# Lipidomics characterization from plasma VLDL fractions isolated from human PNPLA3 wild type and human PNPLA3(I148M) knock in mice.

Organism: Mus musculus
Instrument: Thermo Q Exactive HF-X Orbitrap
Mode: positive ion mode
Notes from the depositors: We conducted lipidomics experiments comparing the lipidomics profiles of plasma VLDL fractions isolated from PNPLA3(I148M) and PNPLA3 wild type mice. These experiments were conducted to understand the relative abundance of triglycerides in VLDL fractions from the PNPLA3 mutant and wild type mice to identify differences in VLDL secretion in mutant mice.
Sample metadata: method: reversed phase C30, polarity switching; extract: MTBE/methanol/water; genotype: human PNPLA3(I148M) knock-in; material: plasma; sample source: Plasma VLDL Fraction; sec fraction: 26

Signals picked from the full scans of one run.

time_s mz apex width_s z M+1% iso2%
1385 547.2888 1.8e5 21 - - -
1385 258.1561 1.7e5 19 - - -
1385 212.1395 1.7e5 11 - - -
1385 729.7599 1.5e5 17 - - -
1386 970.9160 2.6e5 6 1 64 -
1386 852.8387 1.9e5 4 - - -
1387 923.8407 1.9e5 5 - - -
1387 222.1349 1.7e5 22 - - -
1387 275.1466 1.5e5 8 - - -
1388 512.3012 3.3e5 177 - - -
1388 726.6115 3.1e5 135 - - -
1388 287.1466 2.6e5 148 - - -
1388 453.3981 1.5e5 10 - - -
1389 469.3933 1.8e5 20 - - -
1389 337.2344 1.7e5 20 - - -
1389 757.6935 1.6e5 14 - - -
1389 496.3851 1.6e5 6 - - -
1389 325.2598 1.5e5 25 - - -
1389 406.3291 4.5e5 145 - - -
1390 573.9010 3.1e5 8 - - -
1390 1049.1309 2.6e5 147 - - -
1390 407.3346 2.0e5 58 - - -
1390 739.7042 1.6e5 6 - - -
1390 730.6575 1.5e5 16 - - -
1392 944.9012 6.8e5 10 1 65 23
1392 897.8252 3.6e5 7 - - -
1392 964.9118 3.0e5 31 - - -
1392 271.1764 1.8e5 42 - - -
1392 791.6895 1.6e5 17 - - -
1393 212.1758 2.1e5 49 - - -
1393 830.7104 1.5e5 27 - - -
1393 1071.9403 1.5e5 18 - - -
1394 619.6005 2.1e5 10 - - -
1394 204.1595 1.8e5 12 - - -
1394 384.3474 1.6e5 20 - - -
1395 743.6778 2.2e5 34 - - -
1395 744.6744 2.0e5 29 - - -
1395 339.1775 2.0e5 8 - - -
1395 249.1562 1.9e5 24 - - -
1395 769.6932 1.7e5 12 - - -
1395 321.2643 1.6e5 18 - - -
1395 240.1452 1.6e5 4 - - -
1396 255.2179 1.9e5 10 - - -
1396 204.1240 1.7e5 28 - - -
1397 265.1269 2.5e5 17 - - -
1397 255.1450 2.1e5 39 - - -
1397 524.3678 1.8e5 17 - - -
1397 263.1116 1.6e5 14 - - -
1397 735.6383 1.5e5 9 - - -
1397 406.2930 2.4e5 142 - - -
1397 765.7198 2.2e5 50 - - -
1397 740.7013 2.0e5 56 - - -
1397 591.5655 1.8e5 11 - - -
1397 577.5701 1.6e5 43 - - -
1397 209.1649 1.6e5 13 - - -
1397 240.1531 1.6e5 14 - - -
1397 238.1914 1.6e5 4 - - -
1398 350.2664 4.2e5 138 - - -
1398 437.1935 2.9e5 134 - - -
1398 340.3323 2.0e5 150 - - -
1398 245.1362 1.8e5 42 - - -
1398 242.1248 1.7e5 6 - - -
1398 453.3980 1.7e5 6 - - -
1398 275.1467 1.6e5 4 - - -
1399 269.0646 3.7e5 193 - - -
1399 668.6179 1.9e5 41 - - -
1400 593.5889 2.3e5 11 - - -
1401 918.8861 6.7e5 7 1 72 22
1401 730.6582 1.6e5 10 - - -
1402 413.2661 4.9e5 138 - - -
1402 443.1830 4.1e5 138 - - -
1402 1126.1213 3.2e5 175 - - -
1402 210.0851 1.5e5 20 - - -
1402 218.1081 1.5e5 13 - - -
1403 278.1601 1.8e5 43 - - -
1403 214.1802 1.7e5 12 - - -
1404 1155.1559 2.4e5 95 - - -
1404 272.1856 2.1e5 23 - - -
1404 313.9963 1.7e5 9 - - -
1405 735.6385 1.7e5 4 - - -
1405 686.4391 1.5e5 5 - - -
1405 705.5910 2.8e5 132 - - -
1405 301.1263 1.8e5 102 - - -
1405 293.1968 1.7e5 12 - - -
1405 251.1253 1.6e5 31 - - -
1405 216.1595 1.5e5 22 - - -
1405 255.2179 1.5e5 4 - - -
1406 372.2802 2.4e5 59 - - -
1406 420.3318 1.5e5 17 - - -
1407 1127.1244 2.6e5 173 - - -
1407 962.9118 2.0e5 3 - - -
1407 469.3933 1.7e5 33 - - -
1407 571.4618 1.6e5 10 - - -
1408 972.9325 1.9e5 4 - - -
1408 906.8853 1.8e5 7 - - -
1409 229.1049 1.7e5 28 - - -
1409 453.3252 1.6e5 17 - - -
1410 226.0991 3.9e5 155 - - -
1411 266.1728 3.3e5 136 - - -
1411 244.1656 3.0e5 179 - - -
1411 304.1211 1.9e5 69 - - -
1411 293.2086 1.5e5 20 - - -
1412 310.2351 6.7e5 138 - - -
1412 378.3210 2.2e5 41 - - -
1412 719.6504 2.2e5 12 - - -
1412 268.1398 1.9e5 55 - - -
1412 477.4783 1.8e5 34 - - -
1412 1100.0959 1.8e5 10 - - -
1412 563.5341 1.7e5 20 - - -
1412 224.1501 1.6e5 27 - - -
1412 735.6379 1.5e5 8 - - -
1412 320.2559 1.8e5 65 - - -
1413 786.6846 6.3e5 135 - - -
1413 722.5895 6.2e5 137 - - -
1413 1043.0298 2.9e5 53 - - -
1413 791.6903 2.0e5 7 - - -
1413 990.8660 1.9e5 34 - - -
1413 440.3139 1.7e5 38 - - -
1413 453.3982 1.7e5 14 - - -
1413 311.2077 1.6e5 8 - - -
1413 329.1570 1.5e5 34 - - -
1413 210.1044 1.5e5 5 - - -
1414 946.9169 7.2e5 9 1 88 39
1414 283.2243 3.3e5 148 - - -
1414 255.2178 2.1e5 59 - - -
1414 815.7169 1.9e5 22 - - -
1414 204.1240 1.8e5 27 - - -
1414 252.1811 1.8e5 22 - - -
1414 209.1649 1.7e5 15 - - -
1414 452.3582 1.7e5 16 - - -
1414 686.4398 1.5e5 9 - - -
1415 1070.0577 4.6e5 173 - - -
1415 937.0053 2.2e5 69 - - -
1415 257.1360 1.7e5 72 - - -
1415 213.1710 1.5e5 21 - - -
1416 267.1434 1.6e5 5 - - -
1417 965.0371 2.9e5 116 - - -
1417 432.2806 1.8e5 88 - - -
1418 994.0716 2.5e5 146 - - -
1418 281.2335 2.1e5 6 - - -
1418 757.6933 1.9e5 22 - - -
1418 600.4689 1.6e5 25 - - -
1418 706.5941 1.5e5 10 - - -
1419 509.4749 1.8e5 10 - - -
1420 556.4426 2.8e5 176 - - -
1421 547.2891 1.9e5 57 - - -
1421 524.3675 1.8e5 35 - - -
1423 748.5242 2.6e5 146 - - -
1423 258.1561 1.7e5 25 - - -
1424 920.9011 8.6e5 10 1 63 25
1425 409.1982 2.4e5 141 - - -
1425 214.1802 1.5e5 14 - - -
1426 224.9166 1.8e5 47 - - -
1426 453.3253 1.7e5 19 - - -
1426 210.0851 2.1e5 24 - - -
1426 337.1601 1.9e5 38 - - -
1426 496.3845 1.6e5 10 - - -
1428 209.1648 2.2e5 16 - - -
1428 311.1826 1.9e5 24 - - -
1428 365.1550 1.7e5 24 - - -
1428 969.8894 1.5e5 19 - - -
1429 262.0503 2.4e5 185 - - -
1429 725.6880 2.2e5 63 - - -
1429 452.3582 2.0e5 22 - - -
1429 293.1723 1.5e5 25 - - -
1430 249.1330 1.8e5 46 - - -
1430 243.1704 1.6e5 9 - - -
1430 522.5087 1.5e5 6 - - -
1432 1042.0260 3.6e5 177 - - -
1432 373.1832 1.9e5 27 - - -
1432 341.1933 1.5e5 11 - - -
1432 429.3189 1.5e5 5 - - -
1433 291.2539 1.8e5 26 - - -
1433 542.4267 1.9e5 46 - - -
1433 242.1247 1.5e5 12 - - -
1433 563.5342 1.5e5 8 - - -
1434 321.2643 2.0e5 12 - - -
1435 688.6398 5.4e5 138 - - -
1435 231.1201 2.7e5 137 - - -
1435 313.1982 2.1e5 43 - - -
1435 668.6181 2.1e5 20 - - -
1435 1050.1339 1.9e5 76 - - -
1435 419.3149 1.6e5 13 - - -
1435 229.1048 1.5e5 7 - - -
1436 430.3641 1.7e5 31 - - -
1436 384.3473 1.7e5 34 - - -
1437 894.8854 6.0e5 7 1 62 -
1437 297.1671 1.7e5 68 - - -
1437 252.1810 1.6e5 10 - - -
1437 469.3931 1.6e5 15 - - -
1438 344.1762 3.6e5 138 - - -
1438 744.6739 2.3e5 95 - - -
1438 295.1513 1.6e5 14 - - -
1438 270.1561 1.5e5 10 - - -
1439 765.7200 2.1e5 38 - - -
1439 533.5409 1.8e5 68 - - -
1439 288.1301 1.5e5 35 - - -
1439 257.0704 1.5e5 15 - - -
1439 1077.1614 1.5e5 7 - - -
1439 453.3981 1.7e5 54 - - -
1439 278.2689 1.6e5 3 - - -
1439 293.1721 1.5e5 10 - - -
1440 444.3237 2.2e5 134 - - -
1440 211.0966 1.5e5 22 - - -
1440 496.3844 1.5e5 10 - - -
1441 263.0815 2.1e5 143 - - -
1441 686.4396 2.0e5 24 - - -
1441 571.4615 1.8e5 20 - - -
1441 235.1177 1.7e5 20 - - -
1441 475.3934 1.6e5 10 - - -
1442 278.1601 1.9e5 50 - - -
1442 600.4687 1.7e5 8 - - -
1442 757.6931 1.7e5 34 - - -
1442 537.5058 1.7e5 21 - - -
1442 218.1081 1.6e5 38 - - -
1442 429.3191 1.6e5 4 - - -
1442 499.4034 1.5e5 7 - - -
1443 769.6929 2.1e5 26 - - -
1443 323.1825 1.9e5 60 - - -
1443 325.2597 1.5e5 10 - - -
1444 210.0850 2.1e5 85 - - -
1444 224.1502 1.8e5 14 - - -
1444 245.1608 1.5e5 4 - - -
1445 215.1755 2.3e5 137 - - -
1445 378.3213 1.8e5 9 - - -
1445 420.3319 1.5e5 22 - - -
1446 258.1561 1.7e5 16 - - -
1446 209.1649 2.1e5 14 - - -
1446 791.6898 1.9e5 29 - - -
1446 974.9487 1.6e5 6 - - -
1446 725.6882 1.6e5 22 - - -
1447 438.2277 3.1e5 177 - - -
1447 373.1833 1.8e5 6 - - -
1447 264.1810 1.6e5 24 - - -
1448 419.3152 1.5e5 9 - - -
1450 338.2174 1.9e5 63 - - -
1450 815.7173 1.8e5 26 - - -
1450 277.2021 1.7e5 30 - - -
1450 252.1811 1.7e5 12 - - -
1450 381.3404 1.6e5 18 - - -
1451 740.7022 2.3e5 7 - - -
1451 204.1240 1.9e5 15 - - -
1451 1071.9390 1.6e5 18 - - -
1452 477.4785 2.0e5 45 - - -
1452 1077.1628 1.8e5 7 - - -
1452 966.0405 1.7e5 18 - - -
1452 341.2299 1.5e5 13 - - -
1452 240.1530 1.5e5 18 - - -
1452 706.5941 1.5e5 6 - - -
1453 739.5727 4.7e5 134 - - -
1453 527.4353 2.8e5 176 - - -
1453 309.1533 1.5e5 8 - - -
1454 268.1098 6.2e5 240 - - -
1454 1154.1535 2.4e5 59 - - -
1454 735.6384 1.9e5 36 - - -
1454 392.3134 3.7e5 138 - - -
1454 385.2926 2.4e5 73 - - -
1454 1100.0939 1.6e5 10 - - -
1454 1072.0626 1.5e5 8 - - -
1454 205.0749 1.5e5 11 - - -
1455 830.7106 2.2e5 33 - - -
1455 228.1456 1.6e5 21 - - -
1456 224.1499 1.8e5 12 - - -
1456 791.6900 1.5e5 6 - - -
1457 948.9305 2.2e5 12 - - -
1457 360.3237 2.1e5 81 - - -
1457 669.6280 1.6e5 7 - - -
1458 1155.1556 2.1e5 52 - - -
1459 376.3186 5.7e5 137 - - -
1459 563.5338 1.7e5 53 - - -
1459 304.1211 1.7e5 27 - - -
1459 321.2644 1.6e5 29 - - -
1459 332.1490 1.6e5 41 - - -
1459 272.1856 1.5e5 28 - - -
1460 1021.1004 3.4e5 174 - - -
1460 766.7173 2.9e5 135 - - -
1460 518.2601 1.9e5 80 - - -
1460 230.1751 1.8e5 20 - - -
1460 1050.1345 1.8e5 10 - - -
1460 1071.9403 1.8e5 18 - - -
1460 214.1802 1.7e5 25 - - -
1460 638.6277 1.6e5 42 - - -
1460 565.5376 1.5e5 11 - - -
1460 275.1466 2.1e5 49 - - -
1461 760.6662 6.5e5 134 - - -
1461 294.1551 2.0e5 44 - - -
1461 310.1121 1.6e5 7 - - -
1462 217.1197 2.0e5 31 - - -
1462 990.8661 2.0e5 82 - - -
1462 248.1242 1.9e5 8 - - -
1463 234.0973 8.0e5 167 - - -
1463 227.1002 4.0e5 139 - - -
1463 993.0691 3.2e5 151 - - -
1463 224.9156 1.9e5 27 - - -
1463 263.1865 1.7e5 11 - - -
1463 469.3932 1.7e5 16 - - -
1464 577.5697 1.7e5 8 - - -
1464 476.3068 1.5e5 11 - - -
1465 272.1548 3.7e5 152 - - -
1465 1077.1620 2.2e5 34 - - -
1465 483.2720 2.0e5 133 - - -
1468 266.1476 1.9e5 24 - - -
1468 335.9782 1.6e5 31 - - -
1468 270.1558 1.5e5 8 - - -
1469 415.2113 3.2e5 197 - - -
1469 259.1401 2.5e5 150 - - -
1469 440.3139 1.8e5 21 - - -
1469 444.1865 1.6e5 20 - - -
1469 271.1764 1.5e5 34 - - -
1470 518.2599 2.1e5 50 - - -
1470 213.1710 2.0e5 61 - - -
1470 212.1758 1.9e5 80 - - -
1471 453.3254 1.6e5 38 - - -
1471 339.2139 1.6e5 23 - - -
1471 279.1573 1.6e5 12 - - -
1472 261.1961 1.8e5 32 - - -
1472 278.2689 1.7e5 29 - - -
1472 252.1451 1.7e5 9 - - -
1472 249.1329 1.6e5 34 - - -
1473 409.3121 4.1e5 136 - - -
1473 224.9158 1.7e5 8 - - -
1474 571.4616 1.7e5 34 - - -
1474 429.3186 1.5e5 9 - - -
1474 261.2424 2.0e5 34 - - -
1474 329.1569 1.7e5 51 - - -
1474 293.1721 1.6e5 27 - - -
1474 496.3850 1.5e5 8 - - -
1475 524.3675 1.7e5 10 - - -
1476 215.0791 4.9e5 138 - - -
1477 740.7013 1.9e5 54 - - -
1477 686.6555 1.8e5 101 - - -
1477 859.7620 1.5e5 21 - - -
1477 413.3239 1.5e5 10 - - -
1478 452.3581 2.1e5 49 - - -
1478 547.2891 1.9e5 7 - - -
1479 320.2558 2.1e5 55 - - -
1479 277.2020 1.6e5 25 - - -
1479 276.1567 1.5e5 10 - - -
1480 281.2336 1.7e5 22 - - -
1481 814.7151 2.8e5 133 - - -
1481 787.6881 2.5e5 128 - - -
1481 304.1211 1.8e5 24 - - -
1481 263.1114 1.5e5 9 - - -
1482 709.6135 5.2e5 134 - - -
1482 546.2855 4.7e5 148 - - -
1482 669.6285 2.1e5 20 - - -
1482 830.7099 1.8e5 10 - - -
1482 344.2279 3.6e5 136 - - -
1482 220.1057 2.2e5 112 - - -
1482 937.0049 2.0e5 62 - - -
1482 533.5409 1.8e5 21 - - -
1482 466.3760 1.5e5 24 - - -
1482 329.2446 1.5e5 32 - - -
1482 420.3319 1.5e5 8 - - -
1483 1050.1343 2.1e5 24 - - -
1483 311.1826 2.0e5 48 - - -
1483 542.4265 2.0e5 45 - - -
1484 343.2457 2.1e5 94 - - -
1484 224.1500 1.8e5 20 - - -
1484 264.1812 1.8e5 31 - - -
1484 381.3404 1.8e5 4 - - -
1484 279.1575 1.5e5 19 - - -
1485 986.8898 3.4e5 132 - - -
1485 765.7194 1.8e5 27 - - -
1485 419.3152 1.8e5 7 - - -
1485 757.6928 1.6e5 13 - - -
1486 551.2409 3.0e5 138 - - -
1486 341.2298 1.8e5 19 - - -
1486 1072.0623 1.8e5 27 - - -
1486 469.3933 1.8e5 39 - - -
1486 769.6920 1.8e5 11 - - -
1487 1007.8643 4.3e5 136 - - -
1487 337.1045 3.4e5 148 - - -
1487 1099.0927 3.4e5 175 - - -
1487 658.5106 2.1e5 146 - - -
1487 408.3325 2.0e5 16 - - -
1487 475.3935 1.7e5 41 - - -
1487 407.3349 1.7e5 12 - - -
1488 202.1438 3.8e5 164 - - -
1488 735.6379 1.8e5 11 - - -
1488 321.2643 1.6e5 3 - - -
1488 278.2689 1.5e5 17 - - -
1489 293.2085 1.7e5 8 - - -
1489 477.4782 1.6e5 21 - - -
1489 267.1436 1.6e5 6 - - -
1490 517.2566 5.1e5 140 - - -
1490 751.6330 2.5e5 136 - - -
1490 373.1832 2.2e5 66 - - -
1490 204.1239 2.1e5 25 - - -
1490 235.1177 2.0e5 38 - - -
1490 875.7555 1.9e5 28 - - -
1491 524.3676 1.9e5 8 - - -
1491 360.3237 1.9e5 37 - - -
1491 212.1394 1.6e5 6 - - -
1492 275.1467 2.0e5 10 - - -
1492 245.1361 1.9e5 104 - - -
1492 466.3755 1.5e5 10 - - -
1493 680.5788 4.4e5 134 - - -
1493 770.6893 3.4e5 133 - - -
1493 432.2806 2.2e5 43 - - -
